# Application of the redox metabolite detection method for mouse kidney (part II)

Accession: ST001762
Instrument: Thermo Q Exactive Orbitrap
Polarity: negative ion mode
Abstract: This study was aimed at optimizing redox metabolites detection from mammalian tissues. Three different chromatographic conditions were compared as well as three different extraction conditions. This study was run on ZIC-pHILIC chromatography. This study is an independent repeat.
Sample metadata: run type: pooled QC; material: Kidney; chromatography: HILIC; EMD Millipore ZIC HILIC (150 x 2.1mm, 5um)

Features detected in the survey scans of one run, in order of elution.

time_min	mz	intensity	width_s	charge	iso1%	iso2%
2.44	221.037	1.8e5	12	-	-	-
2.44	193.035	1.6e5	6	-	-	-
2.44	255.160	1.5e5	5	1	19	-
2.44	206.004	1.3e5	6	-	-	-
2.44	145.077	1.3e5	12	-	-	-
2.44	381.001	1.2e5	3	-	-	-
2.44	185.118	1.1e5	34	-	-	-
2.44	136.994	9.8e4	59	-	-	-
2.44	116.080	8.7e4	18	-	-	-
2.44	525.161	8.3e4	5	-	-	-
2.44	153.992	7.9e4	22	-	-	-
2.44	182.046	7.9e4	6	-	-	-
2.44	239.997	7.8e4	3	-	-	-
2.44	227.165	7.5e4	6	-	-	-
2.44	99.009	7.1e4	30	-	-	-
2.44	239.129	6.7e4	4	-	-	-
2.44	213.143	6.6e4	25	-	-	-
2.44	220.147	6.2e4	6	-	-	-
2.44	351.003	5.9e4	4	-	-	-
2.44	419.617	5.6e4	4	-	-	-
2.44	378.242	5.5e4	7	-	-	-
2.44	133.994	5.5e4	42	-	-	-
2.44	120.009	5.3e4	9	-	-	-
2.44	188.951	5.1e4	7	-	-	-
2.44	280.207	5.0e4	15	-	-	-
2.44	433.208	4.9e4	4	-	-	-
2.44	500.656	4.8e4	6	-	-	-
2.45	229.155	1.8e5	6	-	-	-
2.45	515.981	1.8e5	6	1	25	-
2.45	238.128	9.8e4	19	-	-	-
2.45	241.144	8.2e4	8	-	-	-
2.45	501.665	7.8e4	6	2	40	-
2.46	170.082	5.5e5	7	-	-	-
2.46	237.051	5.4e5	4	1	12	-
2.46	165.067	4.3e5	6	-	-	-
2.46	121.041	2.8e5	6	-	-	-
2.46	344.035	2.6e5	7	-	-	-
2.46	206.082	2.3e5	7	-	-	-
2.46	214.108	2.1e5	6	-	-	-
2.46	202.108	1.7e5	9	-	-	-
2.46	178.965	1.6e5	6	-	-	-
2.46	399.086	1.6e5	3	-	-	-
2.46	149.036	1.5e5	6	-	-	-
2.46	236.093	1.5e5	3	-	-	-
2.46	392.101	1.4e5	4	2	27	-
2.46	525.664	1.4e5	5	2	52	-
2.46	385.035	1.3e5	3	-	-	-
2.46	149.061	1.2e5	6	-	-	-
2.46	461.041	1.2e5	3	-	-	-
2.46	107.061	1.1e5	4	-	-	-
2.46	276.667	8.6e4	8	-	-	-
2.46	240.051	8.2e4	5	-	-	-
2.46	152.989	7.2e4	12	-	-	-
2.46	199.097	7.1e4	58	-	-	-
2.46	259.033	7.0e4	6	-	-	-
2.46	312.996	6.6e4	3	-	-	-
2.46	424.991	5.8e4	6	-	-	-
2.46	382.550	5.8e4	3	-	-	-
2.46	234.158	5.8e4	7	-	-	-
2.46	384.596	5.2e4	3	-	-	-
2.46	273.171	5.1e4	4	-	-	-
2.46	381.124	5.0e4	6	-	-	-
2.46	487.649	5.0e4	4	-	-	-
2.46	342.988	4.9e4	6	-	-	-
2.46	211.134	4.8e4	7	-	-	-
2.46	226.027	4.8e4	3	-	-	-
2.48	283.049	1.6e5	6	-	-	-
2.48	125.900	7.0e4	13	-	-	-
2.48	513.665	6.0e4	7	-	-	-
2.48	232.924	4.7e4	3	-	-	-
2.48	285.046	4.7e4	8	-	-	-
2.50	276.165	1.5e5	9	-	-	-
2.51	194.082	8.5e4	33	-	-	-
2.51	156.942	5.9e4	12	-	-	-
2.51	159.066	5.6e4	13	-	-	-
2.51	88.040	4.6e4	22	-	-	-
2.53	96.970	8.1e4	55	-	-	-
2.53	188.093	5.5e4	13	-	-	-
2.53	553.337	4.9e4	7	-	-	-
2.56	222.026	3.7e5	18	-	-	-
2.56	171.012	1.1e5	10	-	-	-
2.56	382.985	9.7e4	12	-	-	-
2.56	157.051	6.6e4	74	-	-	-
2.56	873.675	5.1e4	10	-	-	-
2.58	127.076	9.0e4	62	-	-	-
2.58	163.076	6.0e4	12	-	-	-
2.58	94.977	5.5e4	6	-	-	-
2.58	739.514	5.4e4	7	-	-	-
2.58	125.061	4.8e4	9	-	-	-
2.58	172.970	4.7e4	12	-	-	-
2.58	265.163	4.7e4	6	-	-	-
2.58	224.022	4.6e4	12	-	-	-
2.61	90.971	1.5e5	67	-	-	-
2.61	135.030	8.6e4	76	-	-	-
2.61	162.960	6.3e4	21	-	-	-
2.61	277.129	6.2e4	18	-	-	-
2.61	371.066	5.2e4	86	-	-	-
2.61	156.942	5.0e4	15	-	-	-
2.61	193.123	4.8e4	15	-	-	-
2.63	125.900	7.5e4	9	-	-	-
2.63	383.977	7.2e4	11	-	-	-
2.63	240.871	6.0e4	6	-	-	-
2.63	747.520	5.0e4	9	-	-	-
2.63	249.170	5.0e4	30	-	-	-
2.63	219.096	4.7e4	12	-	-	-
2.66	96.977	3.4e5	80	-	-	-
2.66	149.000	1.1e5	7	-	-	-
2.66	175.025	5.1e4	6	-	-	-
2.66	232.925	5.0e4	6	-	-	-
2.66	126.092	5.0e4	19	-	-	-
2.68	185.009	4.8e5	13	-	-	-
2.68	236.048	2.5e5	18	-	-	-
2.68	131.071	2.1e5	22	-	-	-
2.68	111.020	6.7e4	34	-	-	-
2.68	202.018	5.1e4	7	-	-	-
2.71	193.070	5.7e4	16	-	-	-
2.73	158.082	5.1e5	19	-	-	-
2.73	173.118	1.2e5	28	-	-	-
2.73	112.999	8.4e4	33	-	-	-
2.73	187.061	6.6e4	9	-	-	-
2.73	159.066	6.6e4	28	-	-	-
2.73	91.040	5.1e4	19	-	-	-
2.76	192.067	4.3e5	19	-	-	-
2.76	101.024	2.1e5	22	-	-	-
2.76	122.002	1.6e5	68	-	-	-
2.76	171.998	1.5e5	15	-	-	-
2.76	169.087	1.0e5	58	-	-	-
2.76	238.045	1.0e5	16	-	-	-
2.76	149.994	8.5e4	37	-	-	-
2.76	178.984	5.7e4	12	-	-	-
2.76	107.991	5.6e4	18	-	-	-
2.76	110.025	4.6e4	12	-	-	-
2.78	180.988	5.4e5	73	-	-	-
2.78	170.001	4.4e5	12	-	-	-
2.78	147.020	3.0e5	15	-	-	-
2.78	429.115	1.1e5	19	-	-	-
2.78	261.937	9.0e4	12	-	-	-
2.78	256.046	8.7e4	11	-	-	-
2.78	160.949	8.1e4	62	-	-	-
2.78	195.003	6.4e4	21	-	-	-
2.78	92.022	5.4e4	64	-	-	-
2.78	159.085	5.4e4	15	-	-	-
2.81	248.096	1.5e5	17	1	17	-
2.81	116.928	1.0e5	70	-	-	-
2.81	397.947	9.1e4	16	-	-	-
2.81	145.123	8.1e4	84	-	-	-
2.81	153.067	7.6e4	16	-	-	-
2.81	125.900	7.5e4	15	-	-	-
2.81	207.139	7.0e4	45	-	-	-
2.81	810.533	5.6e4	6	-	-	-
2.81	133.066	5.5e4	15	-	-	-
2.81	269.212	4.8e4	4	-	-	-
2.83	141.056	5.9e4	55	-	-	-
2.85	430.108	1.1e5	19	-	-	-
2.85	220.936	7.4e4	37	-	-	-
2.85	183.077	6.2e4	12	-	-	-
2.85	83.014	5.6e4	9	-	-	-
2.88	246.992	3.6e5	10	1	9	9
2.88	204.051	1.9e5	19	-	-	-
2.88	156.067	1.4e5	19	-	-	-
2.88	310.003	1.0e5	12	-	-	-
2.88	94.984	6.5e4	7	-	-	-
2.88	172.970	5.1e4	16	-	-	-
2.88	156.943	4.7e4	15	-	-	-
2.90	428.112	4.1e5	22	-	-	-
2.90	149.994	8.3e4	31	-	-	-
2.90	298.101	6.8e4	9	-	-	-
2.90	175.025	6.3e4	28	-	-	-
2.90	123.056	5.9e4	6	-	-	-
2.90	153.092	5.0e4	19	-	-	-
2.93	96.977	3.1e5	10	-	-	-
2.93	145.051	1.4e5	55	-	-	-
2.93	191.108	6.3e4	13	-	-	-
2.93	425.102	5.2e4	18	-	-	-
2.95	144.030	4.1e5	13	-	-	-
2.95	297.098	3.1e5	18	-	-	-
2.95	201.113	1.3e5	24	-	-	-
2.95	190.054	1.1e5	19	-	-	-
2.95	163.076	6.1e4	10	-	-	-
2.95	88.040	5.8e4	12	-	-	-
2.95	212.835	5.7e4	12	-	-	-
2.95	398.102	5.7e4	22	-	-	-
2.95	235.953	5.2e4	4	-	-	-
2.95	107.050	5.0e4	6	-	-	-
2.98	114.936	2.5e5	47	-	-	-
2.98	188.093	1.3e5	27	-	-	-
2.98	198.954	1.1e5	70	-	-	-
2.98	154.947	7.0e4	50	-	-	-
2.98	114.020	6.9e4	45	-	-	-
2.98	134.061	6.7e4	7	-	-	-
2.98	162.893	6.4e4	15	-	-	-
2.98	187.061	5.8e4	12	-	-	-
2.98	165.997	5.1e4	31	-	-	-
3.00	103.999	1.7e5	77	-	-	-
3.00	307.959	1.6e5	41	-	-	-
3.00	150.002	8.3e4	18	-	-	-
3.00	225.186	7.2e4	9	-	-	-
3.00	120.009	5.3e4	27	-	-	-
3.00	280.207	5.0e4	15	-	-	-
3.00	234.158	4.9e4	13	-	-	-
3.00	454.317	4.6e4	9	-	-	-
3.03	381.970	4.8e5	15	1	19	-
3.03	319.140	3.2e5	18	1	18	-
3.03	123.902	2.4e5	108	-	-	-
3.03	199.000	8.7e4	39	-	-	-
3.03	241.144	8.3e4	12	-	-	-
3.03	220.147	7.3e4	3	-	-	-
3.03	360.888	6.1e4	6	-	-	-
3.03	74.994	5.3e4	7	-	-	-
3.03	227.129	5.3e4	9	-	-	-
3.05	196.867	1.2e5	16	-	-	-
3.05	96.970	7.7e4	25	-	-	-
3.05	417.119	7.6e4	7	1	27	-
3.05	122.033	7.3e4	42	-	-	-
3.05	133.945	7.2e4	25	-	-	-
3.05	169.123	6.3e4	16	-	-	-
3.05	91.040	6.2e4	16	-	-	-
3.08	105.936	4.2e5	89	-	-	-
3.08	194.868	1.2e5	19	-	-	-
3.08	174.041	1.2e5	16	-	-	-
3.08	125.900	9.1e4	10	-	-	-
3.08	185.003	8.5e4	12	-	-	-
3.08	155.071	7.8e4	65	-	-	-
3.08	214.833	7.5e4	16	-	-	-
3.08	383.966	5.2e4	8	-	-	-
3.08	305.212	4.6e4	12	-	-	-
3.10	96.977	3.4e5	33	-	-	-
3.10	107.934	2.0e5	65	-	-	-
3.10	116.934	1.5e5	58	-	-	-
3.10	290.979	1.1e5	15	-	-	-
3.10	103.040	6.2e4	47	-	-	-
3.10	120.009	5.9e4	6	-	-	-
3.10	161.046	5.6e4	10	-	-	-
3.10	154.014	5.4e4	21	-	-	-
3.10	847.595	5.3e4	6	-	-	-
3.10	198.990	5.2e4	6	-	-	-
3.13	138.941	1.0e5	61	-	-	-
3.13	396.998	1.0e5	24	-	-	-
3.13	205.035	8.7e4	42	-	-	-
3.13	465.072	7.1e4	13	1	9	-
3.13	158.009	6.5e4	13	-	-	-
3.13	223.076	4.6e4	7	-	-	-
3.15	172.958	3.9e5	64	-	-	-
3.15	125.036	2.7e5	16	-	-	-
3.15	111.009	1.2e5	25	-	-	-
3.15	232.924	8.2e4	3	-	-	-
3.15	199.098	7.0e4	22	-	-	-
3.15	150.002	6.9e4	18	-	-	-
3.15	151.076	5.5e4	18	-	-	-
3.15	173.082	5.4e4	12	-	-	-
3.15	250.153	5.4e4	19	-	-	-
3.15	311.914	5.1e4	18	-	-	-
3.17	458.909	4.2e5	21	1	18	23
3.18	396.947	2.9e5	42	-	-	-
3.18	203.050	1.7e5	15	-	-	-
3.18	195.003	8.4e4	27	-	-	-
3.18	185.009	7.6e4	12	-	-	-
3.18	150.986	7.4e4	12	-	-	-
3.18	260.150	6.4e4	18	-	-	-
3.18	201.124	6.4e4	13	-	-	-
3.18	146.966	6.0e4	43	-	-	-
3.18	238.870	5.2e4	4	-	-	-
3.18	126.056	5.1e4	13	-	-	-
3.18	152.983	4.9e4	13	-	-	-
3.20	215.020	3.1e5	16	-	-	-
3.20	204.913	1.5e5	53	-	-	-
3.20	298.913	1.1e5	41	-	-	-
3.20	276.931	7.9e4	6	-	-	-
3.20	179.992	7.5e4	18	-	-	-
3.20	113.024	7.4e4	52	-	-	-
3.20	189.113	5.9e4	10	-	-	-
3.20	236.005	5.7e4	6	-	-	-
3.20	166.957	5.1e4	7	-	-	-
3.20	74.994	4.7e4	12	-	-	-
3.23	274.984	4.3e5	16	1	14	-
3.23	319.969	2.0e5	15	1	13	9
3.23	228.932	1.5e5	45	-	-	-
3.23	258.921	1.4e5	44	-	-	-
3.23	320.896	1.1e5	29	1	28	-
3.23	154.942	1.0e5	31	-	-	-
3.23	167.989	8.9e4	10	-	-	-
3.23	71.014	8.8e4	40	-	-	-
3.23	220.147	7.4e4	4	-	-	-
3.23	249.170	5.8e4	9	-	-	-
3.23	127.015	5.4e4	13	-	-	-
3.25	146.028	4.3e5	16	-	-	-
3.25	188.939	2.3e5	56	-	-	-
3.25	128.035	1.4e5	31	-	-	-
3.25	206.950	1.1e5	53	-	-	-
3.25	163.062	9.3e4	89	-	-	-
3.25	213.012	8.5e4	7	-	-	-
3.25	181.991	6.8e4	45	-	-	-
3.25	115.004	6.6e4	19	-	-	-
3.25	235.953	6.0e4	14	-	-	-
3.25	223.134	5.1e4	33	-	-	-
3.28	176.039	1.7e5	15	-	-	-
3.28	131.035	1.1e5	24	-	-	-
3.28	156.958	9.9e4	4	-	-	-
3.28	124.991	7.2e4	6	-	-	-
3.28	162.960	7.0e4	27	-	-	-
3.28	143.035	6.0e4	24	-	-	-
3.28	255.032	4.7e4	3	-	-	-
3.30	122.967	3.6e5	62	-	-	-
3.30	188.002	1.1e5	12	-	-	-
3.30	327.072	7.2e4	12	-	-	-
3.30	846.591	7.0e4	12	-	-	-
3.30	262.974	6.4e4	4	-	-	-
3.30	72.993	5.4e4	7	-	-	-
3.30	197.082	5.0e4	6	-	-	-
3.33	150.990	3.6e5	73	-	-	-
3.33	134.047	3.6e5	16	-	-	-
3.33	147.020	3.6e5	34	-	-	-
3.33	124.994	3.4e5	7	-	-	-
3.33	199.997	2.5e5	15	-	-	-
3.33	140.978	1.7e5	59	-	-	-
3.33	167.994	1.5e5	13	-	-	-
3.33	122.995	1.5e5	67	-	-	-
3.33	412.956	8.2e4	4	-	-	-
3.33	284.956	7.6e4	4	-	-	-
3.33	222.915	5.6e4	6	-	-	-
3.33	305.212	5.6e4	6	-	-	-
3.33	283.256	5.3e4	4	-	-	-
3.35	170.009	3.5e5	18	-	-	-
3.35	191.020	1.2e5	13	-	-	-
3.35	242.220	8.3e4	4	-	-	-
3.35	240.871	6.3e4	10	-	-	-
3.35	239.201	5.8e4	6	-	-	-
3.37	488.911	1.1e5	10	-	-	-
3.38	212.965	3.0e5	12	-	-	-
3.38	338.957	2.9e5	17	1	14	-
3.38	248.079	1.6e5	10	-	-	-
3.38	554.884	5.7e4	12	-	-	-
3.38	449.922	5.6e4	9	-	-	-
3.38	262.974	5.1e4	3	-	-	-
3.39	464.893	6.4e4	7	-	-	-
3.39	225.149	6.1e4	10	-	-	-
3.40	292.964	4.8e5	13	-	-	-
3.40	93.035	3.2e5	193	-	-	-
3.40	430.927	1.7e5	12	-	-	-
3.40	142.963	1.4e5	12	-	-	-
3.40	244.905	7.9e4	6	-	-	-
3.40	261.958	7.5e4	6	-	-	-
3.40	265.163	7.0e4	4	-	-	-
3.40	321.155	6.8e4	6	-	-	-
3.40	221.182	6.5e4	4	-	-	-
3.40	294.960	5.7e4	9	-	-	-
3.42	404.193	3.8e5	19	1	23	-
3.42	448.919	3.5e5	12	-	-	-
3.42	416.093	1.3e5	6	-	-	-
3.42	382.947	9.5e4	14	-	-	-
3.42	170.958	9.0e4	9	-	-	-
3.45	129.019	3.8e5	33	-	-	-
3.45	89.024	3.6e5	175	-	-	-
3.45	268.046	3.2e5	13	-	-	-
3.45	456.940	2.7e5	10	-	-	-
3.45	289.953	2.1e5	13	-	-	-
3.45	231.077	2.0e5	3	-	-	-
3.45	343.967	1.3e5	7	-	-	-
3.45	293.968	7.3e4	6	-	-	-
3.47	425.102	8.4e4	14	-	-	-
3.47	372.957	5.0e4	6	-	-	-
3.47	230.946	2.4e5	9	-	-	-
3.47	123.009	2.4e5	12	-	-	-
3.47	418.942	1.1e5	4	-	-	-
3.50	822.913	5.6e5	9	-	-	-
3.50	291.957	2.1e5	3	-	-	-
3.50	335.135	1.4e5	7	-	-	-
3.52	394.923	3.0e5	4	-	-	-
3.57	417.951	2.5e5	8	-	-	-
3.57	432.920	2.4e5	12	-	-	-
3.57	233.155	2.1e5	3	-	-	-
3.60	531.943	3.9e5	6	-	-	-
3.61	265.147	3.8e5	6	-	-	-
3.62	233.986	3.4e5	6	-	-	-
3.64	258.090	4.5e5	9	-	-	-
3.64	481.972	4.3e5	6	-	-	-
3.88	261.511	4.6e5	25	-	-	-
3.91	309.984	5.6e5	9	-	-	-
3.96	249.149	4.8e5	6	-	-	-
3.96	417.950	4.2e5	10	-	-	-
4.01	258.998	4.9e5	6	-	-	-
4.01	258.021	4.3e5	6	-	-	-
4.01	308.990	4.2e5	6	-	-	-
4.01	309.984	2.9e5	3	-	-	-
4.03	395.022	4.2e5	3	-	-	-
4.03	481.972	2.7e5	9	-	-	-
4.03	277.995	2.4e5	6	-	-	-
4.06	531.943	3.7e5	6	-	-	-
4.06	228.979	3.1e5	3	-	-	-
4.06	228.008	2.5e5	4	-	-	-
4.06	339.200	2.2e5	8	-	-	-
4.06	261.990	1.7e5	6	-	-	-
4.08	135.945	5.1e5	53	-	-	-
4.08	96.977	4.2e5	41	-	-	-
4.11	208.028	4.3e5	15	-	-	-
4.11	394.923	3.5e5	4	-	-	-
4.11	813.926	3.4e5	9	-	-	-
4.13	266.089	3.3e5	15	-	-	-
4.13	87.045	3.1e5	9	-	-	-
4.13	114.936	2.9e5	77	-	-	-
